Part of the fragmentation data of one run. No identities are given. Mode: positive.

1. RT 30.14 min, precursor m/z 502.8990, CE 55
strong (>30%): 51.043 65.078 73.973 75.963 79.946 300.105

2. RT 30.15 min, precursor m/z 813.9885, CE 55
strong (>30%): 57.925 82.102 168.103 483.081 611.570 614.773

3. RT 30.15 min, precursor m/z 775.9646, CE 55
strong (>30%): 77.238 80.528 90.788 150.557 181.391 268.651 332.636 386.819 505.227 684.790

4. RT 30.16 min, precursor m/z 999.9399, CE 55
strong (>30%): 98.909 169.904 315.056 464.717 664.048 713.491 772.722

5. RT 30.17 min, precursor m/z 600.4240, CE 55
strong (>30%): 213.053 259.897 481.182 542.679

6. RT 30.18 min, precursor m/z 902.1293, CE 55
strong (>30%): 115.928 156.942 326.783 352.431 381.184 550.861

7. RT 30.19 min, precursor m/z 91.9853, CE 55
strong (>30%): 51.930 53.611 59.825 65.095 68.154 87.988

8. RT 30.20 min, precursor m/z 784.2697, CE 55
strong (>30%): 71.003 87.878 183.866 313.165

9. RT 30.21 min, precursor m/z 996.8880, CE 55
strong (>30%): 117.098 348.185 593.551 650.319 759.212

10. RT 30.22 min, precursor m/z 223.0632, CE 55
strong (>30%): 55.828 59.726 60.712 63.767 72.378 95.805 102.029 156.889 210.726 215.424

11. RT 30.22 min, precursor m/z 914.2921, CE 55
strong (>30%): 440.778 510.753 698.915 736.499

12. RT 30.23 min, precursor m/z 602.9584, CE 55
strong (>30%): 72.054 97.912 148.155 148.983

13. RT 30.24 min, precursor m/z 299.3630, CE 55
strong (>30%): 53.066 87.999 147.891 147.905 170.219

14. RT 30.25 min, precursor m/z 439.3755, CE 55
strong (>30%): 58.036 89.989 241.196 399.452

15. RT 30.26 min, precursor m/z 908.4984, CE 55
strong (>30%): 112.597 160.671 282.093 465.527

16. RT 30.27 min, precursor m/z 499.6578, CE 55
strong (>30%): 77.216 92.976 135.478 168.895 215.614

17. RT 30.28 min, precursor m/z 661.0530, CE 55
strong (>30%): 86.985 100.084 342.918 421.298 439.716

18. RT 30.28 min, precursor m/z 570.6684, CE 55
strong (>30%): 68.886 91.888 122.050 149.162

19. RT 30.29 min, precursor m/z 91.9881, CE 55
strong (>30%): 55.515 60.405 62.128 69.380 85.203

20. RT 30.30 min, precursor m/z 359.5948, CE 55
strong (>30%): 100.909 104.936 246.292 276.989

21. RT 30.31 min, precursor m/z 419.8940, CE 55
strong (>30%): 50.125 50.831 92.869 117.478 168.396 180.979

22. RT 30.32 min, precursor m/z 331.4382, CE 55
strong (>30%): 51.037 51.393 55.409 61.544 133.232 174.726 321.831

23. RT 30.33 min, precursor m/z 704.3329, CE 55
strong (>30%): 354.400 402.156 539.584 597.409

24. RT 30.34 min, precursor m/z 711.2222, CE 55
strong (>30%): 64.010 71.990 75.917 82.938 120.076 589.158

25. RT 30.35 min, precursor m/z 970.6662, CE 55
strong (>30%): 68.965 74.511 151.329 251.922

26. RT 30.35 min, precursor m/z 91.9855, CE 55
strong (>30%): 52.505 57.062 76.834

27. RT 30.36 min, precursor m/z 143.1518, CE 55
strong (>30%): 71.794 74.823 93.421 121.496 127.051 133.677

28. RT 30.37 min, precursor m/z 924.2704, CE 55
strong (>30%): 74.888 123.006 282.104 381.766 499.980 506.349 533.062 545.246 730.416 800.981

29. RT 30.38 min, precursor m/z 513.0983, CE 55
strong (>30%): 51.007 57.894 74.968 403.008 419.916 465.536 481.432 486.159

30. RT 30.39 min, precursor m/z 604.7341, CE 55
strong (>30%): 51.333 55.552 85.012 127.618 167.646

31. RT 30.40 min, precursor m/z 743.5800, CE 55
strong (>30%): 60.016 93.073 222.891 531.136

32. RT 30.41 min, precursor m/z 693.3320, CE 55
strong (>30%): 317.747 366.350 458.511 547.119

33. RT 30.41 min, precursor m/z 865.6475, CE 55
strong (>30%): 73.475 88.994 92.212 98.429 650.219 825.915

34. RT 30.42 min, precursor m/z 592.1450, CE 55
strong (>30%): 52.935 64.987 77.002 121.127 137.028 153.020 187.896 273.830 279.885 455.460

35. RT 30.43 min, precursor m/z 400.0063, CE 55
strong (>30%): 56.433 63.394 64.869 80.817 88.938 146.737 171.916 172.752 202.468

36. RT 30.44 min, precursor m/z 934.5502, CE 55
strong (>30%): 105.847 427.262 442.716 498.480

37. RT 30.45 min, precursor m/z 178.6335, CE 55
strong (>30%): 57.469 60.093 140.274

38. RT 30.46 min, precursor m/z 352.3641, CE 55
strong (>30%): 56.920 63.018 220.851 221.928 321.880 331.735

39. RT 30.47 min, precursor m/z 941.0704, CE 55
strong (>30%): 234.765 333.734 336.672 519.713 650.043 855.699

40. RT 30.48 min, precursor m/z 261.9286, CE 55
strong (>30%): 78.060 150.936 154.906

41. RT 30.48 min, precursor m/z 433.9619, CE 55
strong (>30%): 50.356 51.671 68.584 75.686 85.416 88.982 118.589 159.228 171.272 229.065

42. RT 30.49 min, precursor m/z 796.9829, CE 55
strong (>30%): 69.919 83.888 581.724 665.178

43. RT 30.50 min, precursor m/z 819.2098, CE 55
strong (>30%): 123.125 123.989 136.123 154.835 166.168 250.748 341.812 366.223 384.705 516.474

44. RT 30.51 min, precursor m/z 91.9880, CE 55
strong (>30%): 53.211 68.788 71.313

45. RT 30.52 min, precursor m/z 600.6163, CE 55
strong (>30%): 51.166 67.549 68.748 69.327 78.730 91.544 113.072 184.744 222.285 312.577

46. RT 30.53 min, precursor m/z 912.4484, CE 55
strong (>30%): 107.896 185.899 239.222 307.376 343.373 353.667 734.183

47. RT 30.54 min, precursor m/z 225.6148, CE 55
strong (>30%): 52.468 85.757 95.245 118.244 145.715 168.962

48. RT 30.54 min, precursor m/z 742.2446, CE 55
strong (>30%): 172.026 174.023 215.807 241.298 386.017 394.096 465.896

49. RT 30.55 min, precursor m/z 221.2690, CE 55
strong (>30%): 58.882 98.700 198.656 207.652

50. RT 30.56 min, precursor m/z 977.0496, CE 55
strong (>30%): 142.967 219.793 269.334 270.107 318.160 705.830

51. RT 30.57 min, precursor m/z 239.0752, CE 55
strong (>30%): 52.970 63.023 71.066 143.127

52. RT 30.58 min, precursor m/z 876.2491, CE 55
strong (>30%): 91.101 405.359 447.097 663.041 758.464

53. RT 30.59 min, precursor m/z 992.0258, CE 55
strong (>30%): 374.677 419.755 452.985 512.077 617.736 651.714

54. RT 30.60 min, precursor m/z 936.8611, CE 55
strong (>30%): 107.857 248.849 375.902 796.460

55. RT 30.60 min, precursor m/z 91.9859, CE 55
strong (>30%): 59.895 61.923 61.980 64.989 66.913 70.069 76.017 77.874 77.942 89.063

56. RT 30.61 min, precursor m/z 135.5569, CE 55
strong (>30%): 50.627 54.485 60.899 78.467 122.231

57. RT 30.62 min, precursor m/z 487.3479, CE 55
strong (>30%): 50.271 60.711 79.954 125.947

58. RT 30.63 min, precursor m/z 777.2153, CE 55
strong (>30%): 60.998 67.064 89.026 100.053 142.860 147.025 179.799 381.901 654.733

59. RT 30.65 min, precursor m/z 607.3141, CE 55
strong (>30%): 91.987 107.074 118.119 358.355

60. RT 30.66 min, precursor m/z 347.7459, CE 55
strong (>30%): 62.728 70.931 71.758 88.171 90.052 110.129 114.642 159.642

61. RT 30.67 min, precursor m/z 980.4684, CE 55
strong (>30%): 71.039 95.716 117.118 232.717 498.263

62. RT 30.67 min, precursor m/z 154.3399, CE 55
strong (>30%): 58.645 69.466 96.375 98.734 110.766 126.567 150.656

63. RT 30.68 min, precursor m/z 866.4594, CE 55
strong (>30%): 69.045 133.957 149.833 392.300

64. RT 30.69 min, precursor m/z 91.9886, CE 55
strong (>30%): 52.582 77.769 79.759 80.967 83.283

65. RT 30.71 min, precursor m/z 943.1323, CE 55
strong (>30%): 83.712 87.724 140.769 163.550 581.477

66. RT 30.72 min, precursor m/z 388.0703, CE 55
strong (>30%): 70.065 90.959 127.163 198.763 239.071

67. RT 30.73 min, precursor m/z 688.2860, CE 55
strong (>30%): 55.077 380.374 454.049 455.146

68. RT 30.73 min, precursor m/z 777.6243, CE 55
strong (>30%): 59.981 93.983 119.027 129.040 168.825

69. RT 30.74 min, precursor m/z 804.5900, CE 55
strong (>30%): 77.895 96.071 137.156 275.192 452.204 694.328

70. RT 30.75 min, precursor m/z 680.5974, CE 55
strong (>30%): 59.974 78.229 78.267 79.488 83.740 117.809 167.290 190.550 217.430 233.110

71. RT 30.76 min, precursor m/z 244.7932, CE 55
strong (>30%): 70.331 72.905 73.647 73.827 80.562 95.353 102.320 110.104 110.768 131.983

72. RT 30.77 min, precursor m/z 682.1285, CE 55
strong (>30%): 109.971 424.423 456.734 457.851 536.189 541.268

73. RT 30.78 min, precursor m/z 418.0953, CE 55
strong (>30%): 50.395 55.084 72.157 78.262 128.141 185.463 186.504 190.448 192.834 331.516

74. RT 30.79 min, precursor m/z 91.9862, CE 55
strong (>30%): 57.381 61.477

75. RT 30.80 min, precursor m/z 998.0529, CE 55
strong (>30%): 232.255 359.316 390.773 722.027 780.519

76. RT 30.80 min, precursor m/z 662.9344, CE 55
strong (>30%): 57.324 65.313 66.556 71.025 73.811 109.486 114.763 167.794 202.577 225.129

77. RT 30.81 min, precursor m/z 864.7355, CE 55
strong (>30%): 105.924 121.952 249.775 471.073 624.382

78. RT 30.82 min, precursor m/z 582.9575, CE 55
strong (>30%): 77.916 182.837 206.780 235.854 248.123 348.309 526.283 529.137

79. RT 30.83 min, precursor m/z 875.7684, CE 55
strong (>30%): 84.074 97.962 102.061 197.098 356.985

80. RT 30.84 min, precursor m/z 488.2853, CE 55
strong (>30%): 161.997 169.864 179.814 386.201

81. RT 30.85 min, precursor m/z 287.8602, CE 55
strong (>30%): 56.232 60.686 61.155 61.295 64.961 68.476 90.001 96.420 103.811 174.908

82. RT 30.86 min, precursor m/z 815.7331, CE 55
strong (>30%): 133.475 177.688 196.724 221.534 741.457

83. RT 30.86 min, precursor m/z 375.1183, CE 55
strong (>30%): 50.326 54.283 55.956 83.615 86.071 123.318 148.431 241.448 319.798

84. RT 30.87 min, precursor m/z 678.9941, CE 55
strong (>30%): 50.058 125.053 178.050 220.916

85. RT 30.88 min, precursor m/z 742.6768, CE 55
strong (>30%): 54.004 57.004 58.059 112.046 164.861 727.972

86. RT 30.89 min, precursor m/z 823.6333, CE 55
strong (>30%): 158.047 245.281 270.035 383.126 714.179

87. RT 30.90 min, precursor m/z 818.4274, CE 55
strong (>30%): 121.840 128.988 445.129 453.055

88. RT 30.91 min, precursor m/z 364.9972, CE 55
strong (>30%): 50.195 53.449 53.775 78.446 88.444 94.167 141.339 145.583 189.863 217.977

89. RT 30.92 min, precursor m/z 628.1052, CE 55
strong (>30%): 57.984 180.190 348.853 521.197

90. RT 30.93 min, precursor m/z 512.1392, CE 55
strong (>30%): 52.106 59.127 61.868 63.345 63.532 96.382 328.005 355.616 458.574 483.110

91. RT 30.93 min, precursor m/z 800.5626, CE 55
strong (>30%): 136.058 140.818 178.895 241.295 261.815 375.773 554.512

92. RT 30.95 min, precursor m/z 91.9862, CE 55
strong (>30%): 50.266 53.751 57.540 72.411 74.689 86.995

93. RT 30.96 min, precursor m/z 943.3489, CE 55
strong (>30%): 126.972 265.961 476.567 527.095 782.642

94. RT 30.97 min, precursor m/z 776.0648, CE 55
strong (>30%): 125.054 332.989 456.717 575.794

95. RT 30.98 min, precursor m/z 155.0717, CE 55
strong (>30%): 52.342 131.288 143.369

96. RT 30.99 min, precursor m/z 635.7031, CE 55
strong (>30%): 63.030 76.072 91.990 110.932 548.722 603.864

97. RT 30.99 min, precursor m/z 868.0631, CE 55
strong (>30%): 65.023 111.958 118.049 160.186 164.180 247.847 322.768 651.045 685.353 750.496

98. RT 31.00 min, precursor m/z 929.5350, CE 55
strong (>30%): 79.095 84.095 105.958 124.853 459.427 561.361 645.428 729.344 751.636

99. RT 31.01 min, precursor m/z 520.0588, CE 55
strong (>30%): 58.823 64.538 109.612 130.393 155.727 272.454 512.882

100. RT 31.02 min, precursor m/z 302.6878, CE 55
strong (>30%): 52.855 55.941 60.885 67.803 70.806 137.672

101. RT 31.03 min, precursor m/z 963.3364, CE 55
strong (>30%): 187.241 323.016 336.730 403.915 542.315 544.118 670.704 814.612 876.848

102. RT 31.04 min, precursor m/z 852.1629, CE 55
strong (>30%): 94.913 104.029 164.901 458.867 627.370

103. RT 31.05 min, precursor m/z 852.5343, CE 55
strong (>30%): 159.886 170.141 507.670 545.241 556.126

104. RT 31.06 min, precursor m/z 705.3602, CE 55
strong (>30%): 121.092 246.828 281.110 394.767 470.356 572.162 578.894

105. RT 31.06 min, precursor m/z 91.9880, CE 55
strong (>30%): 51.939 56.014 58.016 58.990 59.897 68.982 69.938 80.020 83.068

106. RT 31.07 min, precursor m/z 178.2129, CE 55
strong (>30%): 62.272 65.922 128.429 154.600 173.088

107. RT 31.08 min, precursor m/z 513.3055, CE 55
strong (>30%): 56.918 58.670 59.428 91.987 175.801 206.735 435.637

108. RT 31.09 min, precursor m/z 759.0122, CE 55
strong (>30%): 100.988 126.066 253.013 260.323

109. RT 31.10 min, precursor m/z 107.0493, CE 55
strong (>30%): 58.481 71.653 76.389 88.729

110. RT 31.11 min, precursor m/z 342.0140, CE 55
strong (>30%): 61.187 76.360 77.129 84.508 124.789 126.390 147.636 170.968 280.583 295.658

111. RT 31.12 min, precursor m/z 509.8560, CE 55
strong (>30%): 57.826 61.232 61.518 76.677 89.218 96.979 139.521

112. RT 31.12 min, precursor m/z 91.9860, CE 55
strong (>30%): 54.106 56.465 59.949 63.458 78.755

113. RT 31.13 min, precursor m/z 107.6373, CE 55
strong (>30%): 65.940 66.065 66.093 69.922

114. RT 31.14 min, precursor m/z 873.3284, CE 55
strong (>30%): 62.027 581.532 785.742 826.452

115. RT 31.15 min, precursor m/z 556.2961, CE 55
strong (>30%): 172.864 218.748 291.033 336.310

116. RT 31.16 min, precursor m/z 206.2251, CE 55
strong (>30%): 85.970 87.646 96.596 141.156 151.658 169.729 172.352 183.257 186.376 198.651

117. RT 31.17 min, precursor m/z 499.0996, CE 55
strong (>30%): 87.928 94.274 122.116 124.707 153.853 172.498 201.395 275.637 294.395

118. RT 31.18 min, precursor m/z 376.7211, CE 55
strong (>30%): 51.175 55.810 60.937 202.326 293.586 334.620

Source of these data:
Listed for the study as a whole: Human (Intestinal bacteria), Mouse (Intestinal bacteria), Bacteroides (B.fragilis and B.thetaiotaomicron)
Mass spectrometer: Thermo Q-Exactive HF
Sample: treatment: 13C-labelled inulin tracer; time: 24 h; method: Fmoc-derivatization-LC-HRMS; material: culture medium supernatant
Data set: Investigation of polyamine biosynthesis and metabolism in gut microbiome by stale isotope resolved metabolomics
